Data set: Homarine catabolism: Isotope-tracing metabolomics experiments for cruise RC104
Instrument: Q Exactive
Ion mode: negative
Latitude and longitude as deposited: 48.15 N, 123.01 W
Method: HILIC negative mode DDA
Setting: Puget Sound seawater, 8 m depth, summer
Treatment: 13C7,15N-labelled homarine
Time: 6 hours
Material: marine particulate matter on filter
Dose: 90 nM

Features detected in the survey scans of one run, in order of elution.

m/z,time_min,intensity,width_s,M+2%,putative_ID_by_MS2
61.036,14.79,1.7e5,18,-,
137.940,14.79,1.4e5,11,-,
96.968,14.81,1.4e6,27,-,
88.987,14.81,5.4e5,19,-,
96.941,14.82,7.7e5,6,-,
96.977,14.82,6.7e5,4,-,
97.009,14.84,1.6e5,7,-,
107.035,14.85,3.9e5,6,-,
91.029,14.85,2.2e5,6,-,
132.056,14.85,2.1e5,10,-,
96.977,14.87,5.4e5,4,-,
96.713,14.89,4.1e5,4,-,
61.115,14.89,4.0e5,24,-,
61.017,14.89,2.1e5,6,-,
61.017,14.90,2.0e5,8,-,
61.995,14.91,5.6e6,12,-,
96.976,14.91,4.6e5,6,-,
98.963,14.93,1.6e6,8,-,
118.941,14.93,5.1e5,38,-,
83.024,15.00,5.1e5,8,-,
61.001,15.00,3.3e5,5,-,
65.013,15.00,1.5e5,5,-,
82.029,15.00,1.4e5,6,-,
68.013,15.00,1.3e5,7,-,
212.094,15.00,1.1e5,56,-,
61.001,15.06,2.6e5,4,-,
191.019,15.12,1.4e5,7,-,Citric acid; C6H8O7 [M-H]-
96.969,15.16,7.2e5,61,-,
145.051,15.19,1.8e5,12,-,
98.966,15.24,1.9e5,50,-,
61.987,15.50,1.0e6,33,-,
74.993,15.55,4.7e5,43,-,
94.992,15.62,2.6e5,34,-,
61.995,15.66,1.2e6,5,-,
90.970,15.73,2.1e6,102,-,
214.081,16.02,1.3e5,24,-,
74.993,16.13,5.0e5,105,-,
214.081,16.28,1.2e5,5,-,
214.081,16.39,1.2e5,10,-,
145.051,16.43,1.5e5,51,-,
61.987,16.56,1.0e6,43,-,
214.081,16.58,1.4e5,14,-,
100.984,16.63,1.2e5,127,-,
61.995,16.67,1.3e6,5,-,
61.987,16.73,9.5e5,14,-,
96.969,16.73,2.9e5,120,-,
96.959,16.75,6.5e5,43,-,
214.080,16.75,1.2e5,32,-,
214.081,16.89,1.3e5,34,-,
61.987,16.97,1.0e6,13,-,
116.927,16.97,1.5e5,105,-,
122.035,16.97,1.2e5,51,-,
145.051,17.08,1.2e5,5,-,
145.051,17.38,1.8e5,8,-,
82.029,17.38,1.4e5,15,-,
61.001,17.41,1.2e5,7,-,
214.081,17.45,1.2e5,17,-,
214.081,17.65,1.2e5,17,-,
74.993,17.67,5.0e5,21,-,
61.987,17.72,9.6e5,41,-,
61.987,17.87,9.0e5,20,-,
74.993,17.87,4.8e5,10,-,
61.001,17.89,1.2e5,10,-,
214.081,17.95,1.2e5,17,-,
74.993,18.11,5.0e5,22,-,
61.987,18.15,9.5e5,14,-,
61.001,18.22,1.3e5,4,-,
214.080,18.26,1.2e5,17,-,
214.081,18.32,1.2e5,25,-,
61.001,18.35,1.3e5,24,-,
74.993,18.37,4.8e5,76,-,
61.987,18.44,8.8e5,7,-,
120.056,18.46,1.7e5,27,-,
61.987,18.73,9.0e5,17,-,
214.081,18.75,1.2e5,19,-,
145.051,18.81,2.5e5,27,-,
61.000,18.85,1.2e5,28,-,
61.987,18.92,9.0e5,23,-,
214.081,19.06,1.3e5,27,-,
61.001,19.06,1.2e5,20,-,
61.001,19.26,1.2e5,16,-,
61.987,19.40,8.1e5,10,-,
61.987,19.80,9.1e5,20,-,
214.081,19.80,1.3e5,25,-,
61.001,19.86,1.3e5,21,-,
131.035,19.88,1.3e5,23,-,
214.081,20.03,1.2e5,10,-,
61.987,20.10,7.9e5,14,-,
61.987,20.28,8.5e5,13,-,
94.979,20.39,7.9e5,23,-,
214.081,20.52,1.3e5,30,-,
61.987,20.61,8.2e5,18,-,
122.035,20.61,3.4e5,21,-,
145.051,20.61,3.3e5,28,-,
131.035,20.61,1.8e5,24,-,
61.001,20.70,1.4e5,25,-,
61.000,20.74,1.3e5,9,-,
61.987,20.76,8.4e5,9,-,
94.979,20.76,8.0e5,46,-,
61.987,21.25,7.2e5,5,-,
214.081,21.41,1.2e5,21,-,
61.987,21.43,7.8e5,12,-,
86.023,21.47,1.6e5,91,-,
61.001,21.47,1.2e5,9,-,
94.979,21.52,7.5e5,14,-,
82.029,21.52,2.5e5,91,-,
61.987,21.54,7.6e5,5,-,
61.001,21.71,1.3e5,26,-,
94.979,21.77,7.8e5,12,-,
61.987,21.94,7.1e5,9,-,
81.045,22.11,2.8e5,141,-,
61.001,22.11,1.2e5,7,-,
122.035,22.14,3.2e5,77,-,
131.035,22.14,1.9e5,75,-,
94.979,22.20,7.8e5,22,-,
97.039,22.20,1.7e5,114,-,
61.987,22.29,7.2e5,7,-,
82.029,22.29,3.0e5,40,-,
131.035,22.29,1.7e5,8,-,
94.979,22.42,7.5e5,49,-,
214.081,22.42,1.2e5,13,-,
61.987,22.46,6.7e5,10,-,
131.035,22.46,1.4e5,9,-,
61.001,22.59,1.3e5,7,-,
68.013,22.66,3.9e5,107,-,
61.987,22.70,8.0e5,13,-,
82.029,22.70,3.4e5,17,-,
61.001,22.80,1.2e5,26,-,
61.987,22.84,7.3e5,8,-,
94.992,22.90,1.6e6,349,-,
61.001,22.95,1.4e5,6,-,
61.987,23.04,6.9e5,8,-,
61.987,23.10,6.9e5,9,-,
90.970,23.13,2.7e6,438,-,
61.995,23.13,1.8e6,5,-,
74.993,23.13,7.3e5,260,-,
132.983,23.13,1.3e5,448,-,
148.961,23.20,2.8e5,497,16,
107.024,23.26,5.1e5,27,-,
61.987,23.33,7.9e5,15,-,
61.001,23.33,1.4e5,4,-,
107.024,23.37,6.5e5,8,-,
94.979,23.41,7.4e5,14,-,
75.007,23.47,3.8e5,39,-,
61.987,23.51,6.5e5,7,-,
94.979,23.55,8.1e5,26,-,
61.001,23.57,1.7e5,7,-,
131.035,23.60,3.5e5,38,-,
61.001,23.65,2.0e5,7,-,
100.998,23.66,2.7e5,5,-,
61.001,23.73,1.8e5,6,-,
162.030,23.75,1.3e5,26,-,
76.987,23.76,1.1e6,20,-,
105.045,23.78,6.1e5,37,-,
131.035,23.81,3.3e5,12,-,
65.997,23.83,9.4e5,22,-,
100.003,23.83,3.4e5,23,-,
61.001,23.87,2.4e5,11,-,
193.072,23.93,1.9e5,29,-,
153.030,23.94,2.3e5,30,-,
176.046,23.94,2.2e5,32,-,
173.046,23.94,2.0e5,45,-,
162.030,23.94,1.6e5,14,-,
156.942,23.96,5.1e5,34,-,
140.965,24.01,2.3e5,23,-,
222.915,24.08,3.9e5,35,-,
180.957,24.08,3.4e5,32,-,
200.957,24.10,1.2e5,15,-,
61.001,24.13,3.5e5,9,-,
162.030,24.13,2.0e5,13,-,
196.935,24.13,1.4e5,19,-,
122.035,24.14,2.7e6,42,-,
176.046,24.14,2.5e5,8,-,
123.019,24.16,7.0e5,34,-,
312.902,24.16,1.3e5,37,-,
198.051,24.16,1.3e5,33,-,
258.909,24.16,1.2e5,7,-,
153.066,24.16,1.2e5,17,-,
80.024,24.16,1.1e5,12,-,
262.907,24.17,3.1e5,32,-,
96.987,24.20,1.7e6,14,-,
389.870,24.20,1.5e5,4,-,
117.019,24.23,2.5e5,59,-,
214.079,24.23,1.2e5,36,-,
137.035,24.25,1.1e6,43,-,
61.001,24.25,4.6e5,9,-,
61.017,24.25,1.5e5,6,-,
106.016,24.25,1.3e5,6,-,
100.998,24.28,4.1e5,6,-,
80.000,24.28,1.9e5,5,-,
303.903,24.31,2.7e5,10,-,
71.013,24.31,1.8e5,24,-,
418.866,24.31,1.3e5,19,-,
139.014,24.33,2.2e5,41,-,
91.021,24.33,1.4e5,38,-,
450.842,24.34,1.6e5,21,-,
205.073,24.36,2.6e5,31,-,
195.052,24.36,1.4e5,21,-,
61.016,24.36,1.3e5,18,-,
159.040,24.36,1.2e5,11,-,
397.859,24.37,2.2e5,45,-,
162.030,24.37,2.2e5,10,-,
250.920,24.37,1.4e5,27,-,
146.071,24.37,1.3e5,70,-,
291.895,24.38,2.9e5,20,-,
344.877,24.38,2.5e5,43,-,
356.885,24.38,2.5e5,13,-,
213.074,24.38,1.4e5,13,-,
78.918,24.38,1.2e5,39,-,
123.019,24.40,7.9e5,4,-,
417.856,24.40,2.3e5,16,-,
302.027,24.42,4.0e5,4,-,
230.947,24.42,1.5e5,23,-,
138.038,24.42,1.3e5,16,-,
121.027,24.43,1.5e5,15,-,
442.853,24.43,1.4e5,14,-,
214.081,24.43,1.3e5,80,-,
61.001,24.45,4.8e5,20,-,
61.036,24.45,1.2e5,20,-,
61.036,24.46,2.0e5,16,-,
71.012,24.46,1.8e5,8,-,
149.054,24.46,1.2e5,76,-,
112.022,24.46,1.1e5,13,-,
65.013,24.48,3.2e6,60,-,
65.997,24.48,1.6e6,39,-,
126.038,24.48,1.4e5,21,-,
93.045,24.48,1.2e5,13,-,
192.041,24.48,1.2e5,23,-,
155.964,24.49,3.0e5,39,-,
663.806,24.49,2.1e5,28,-,
106.016,24.49,1.5e5,20,-,
87.044,24.49,1.3e5,46,-,
165.030,24.49,1.3e5,39,-,
82.016,24.49,1.3e5,25,-,
157.061,24.49,1.2e5,6,-,
131.035,24.50,4.3e5,50,-,
760.752,24.50,2.7e5,10,-,
508.837,24.50,2.1e5,33,-,
81.990,24.50,2.0e5,30,-,
213.074,24.50,1.8e5,8,-,
85.028,24.50,1.3e5,12,-,
178.025,24.50,1.3e5,6,-,
96.911,24.50,1.2e5,37,-,
108.044,24.50,1.1e5,30,-,
202.952,24.52,1.7e6,44,-,
61.115,24.52,3.8e5,25,-,
685.790,24.52,1.8e5,6,-,
270.943,24.52,1.7e5,27,-,
228.957,24.52,1.7e5,42,-,
142.061,24.52,1.4e5,18,-,
315.402,24.54,1.8e5,24,-,
705.798,24.54,1.3e5,6,-,
123.019,24.55,8.4e5,13,-,
643.797,24.55,3.2e5,20,-,
311.892,24.55,2.6e5,14,-,
204.970,24.55,2.3e5,39,-,
117.029,24.55,2.0e5,19,-,
273.925,24.55,1.7e5,27,-,
140.034,24.55,1.5e5,16,-,
655.289,24.55,1.4e5,13,-,
780.761,24.55,1.3e5,8,-,
139.062,24.55,1.1e5,12,-,
206.949,24.56,1.2e6,30,-,
368.884,24.56,5.4e5,28,-,
296.908,24.56,4.5e5,39,-,
364.874,24.56,2.7e5,24,-,
826.730,24.56,1.8e5,21,-,
174.067,24.56,1.3e5,29,-,
141.066,24.56,1.3e5,27,-,
184.967,24.58,3.8e6,38,-,
685.775,24.58,7.8e5,28,-,
230.936,24.58,6.1e5,39,-,
537.832,24.58,3.3e5,26,-,
547.828,24.58,1.9e5,25,-,
504.860,24.58,1.5e5,12,-,
486.855,24.58,1.4e5,14,-,
266.929,24.58,1.1e5,38,-,
277.925,24.59,5.3e5,37,-,
654.788,24.59,4.8e5,25,-,
162.946,24.59,2.0e5,17,-,
420.864,24.59,2.0e5,29,-,
613.800,24.61,5.3e5,29,-,
473.859,24.61,4.0e5,9,-,
199.955,24.61,2.5e5,39,-,
336.889,24.61,2.4e5,3,-,
359.892,24.61,2.3e5,19,-,
707.770,24.61,2.3e5,18,-,
732.092,24.61,1.9e5,16,-,
183.983,24.61,1.6e5,26,-,
168.972,24.61,1.5e5,27,-,
633.295,24.61,1.4e5,19,-,
117.018,24.61,1.3e5,35,-,
813.735,24.61,1.3e5,11,-,
272.922,24.62,3.3e6,45,-,
190.954,24.62,8.2e5,44,-,
431.868,24.62,6.3e5,29,-,
621.815,24.62,3.7e5,24,-,
362.891,24.62,3.7e5,30,-,
293.920,24.62,2.5e5,34,-,
696.778,24.62,2.1e5,25,-,
758.778,24.62,1.9e5,14,-,
261.918,24.62,1.4e5,22,-,
789.404,24.62,1.3e5,21,-,
144.974,24.63,1.2e7,38,-,
140.977,24.63,1.7e6,35,-,
559.814,24.63,1.6e6,25,-,
401.871,24.63,1.3e6,37,-,
440.886,24.63,1.0e6,39,-,
348.388,24.63,1.0e6,30,-,
610.823,24.63,2.4e5,13,-,
758.754,24.63,2.3e5,25,-,
325.904,24.63,2.3e5,23,-,
128.979,24.63,2.0e5,17,-,
205.942,24.63,2.0e5,23,-,
227.948,24.63,1.7e5,38,-,
557.842,24.63,1.7e5,31,-,
390.379,24.63,1.5e5,13,-,
315.902,24.63,1.4e5,9,-,
548.829,24.63,1.2e5,8,-,
440.861,24.65,7.3e6,37,-,
506.832,24.65,5.7e6,37,-,
824.726,24.65,3.2e6,29,-,
484.850,24.65,2.8e6,36,-,
389.877,24.65,9.7e5,30,-,
368.384,24.65,9.0e5,26,-,
526.828,24.65,5.2e5,27,-,
791.739,24.65,5.1e5,21,-,
336.901,24.65,4.3e5,41,-,
515.851,24.65,2.7e5,13,-,
253.927,24.65,2.2e5,30,-,
310.935,24.65,1.9e5,18,-,
146.979,24.65,1.7e5,22,-,
825.227,24.65,1.5e5,14,-,
144.029,24.65,1.4e5,23,-,
395.372,24.65,1.3e5,27,-,
185.971,24.65,1.1e5,26,-,
95.024,24.66,2.4e6,63,-,
65.997,24.66,1.8e6,4,-,
96.008,24.66,1.8e6,53,-,
123.019,24.66,9.1e5,7,-,
590.815,24.66,6.0e5,31,-,
139.014,24.66,2.7e5,29,-,
546.851,24.66,2.7e5,21,-,
652.815,24.66,2.5e5,11,-,
694.807,24.66,2.4e5,32,-,
614.801,24.66,2.1e5,28,-,
420.877,24.66,2.0e5,25,-,
151.014,24.66,1.6e5,12,-,
747.789,24.66,1.4e5,7,-,
153.041,24.66,1.2e5,7,-,
886.726,24.66,1.2e5,20,-,
228.953,24.66,1.2e5,16,-,
400.868,24.68,2.8e7,37,-,
579.811,24.68,9.3e5,24,-,
348.888,24.68,6.1e5,30,-,
164.963,24.68,5.9e5,45,-,
343.897,24.68,3.5e5,31,-,
601.806,24.68,3.3e5,23,-,
772.245,24.68,1.6e5,21,-,
454.352,24.68,1.4e5,28,-,
250.920,24.68,1.3e5,12,-,
135.038,24.68,1.2e5,46,-,
228.932,24.69,4.1e7,45,-,
294.904,24.69,2.6e7,41,-,
334.896,24.69,2.3e7,39,-,
367.882,24.69,9.8e6,31,-,
612.797,24.69,5.8e6,32,-,
546.825,24.69,2.7e6,31,-,
314.900,24.69,1.7e6,33,-,
312.914,24.69,1.1e6,30,-,
401.370,24.69,8.8e5,32,-,
171.960,24.69,8.1e5,39,-,
568.833,24.69,5.6e5,29,-,
61.001,24.69,4.8e5,6,-,
283.912,24.69,3.3e5,35,-,
402.884,24.69,3.2e5,32,-,
237.932,24.69,3.1e5,21,-,
613.298,24.69,2.9e5,23,-,
560.316,24.69,2.6e5,24,-,
877.708,24.69,2.3e5,26,-,
271.938,24.69,2.0e5,18,-,
524.869,24.69,1.5e5,25,-,
311.931,24.69,1.3e5,5,-,
767.414,24.69,1.2e5,24,-,
769.771,24.69,1.2e5,23,-,
792.241,24.69,1.1e5,6,-,
268.925,24.70,1.1e7,42,2,
665.779,24.70,1.2e6,27,-,
378.886,24.70,1.1e6,30,-,
71.982,24.70,7.1e5,32,-,
771.743,24.70,6.9e5,21,-,
652.790,24.70,5.3e5,30,-,
243.919,24.70,4.6e5,26,-,
462.869,24.70,4.6e5,28,-,
165.973,24.70,4.0e5,24,-,
683.440,24.70,3.3e5,22,-,
674.798,24.70,2.8e5,8,-,
495.841,24.70,2.5e5,11,-,
211.953,24.70,2.2e5,13,-,
716.789,24.70,2.1e5,12,-,
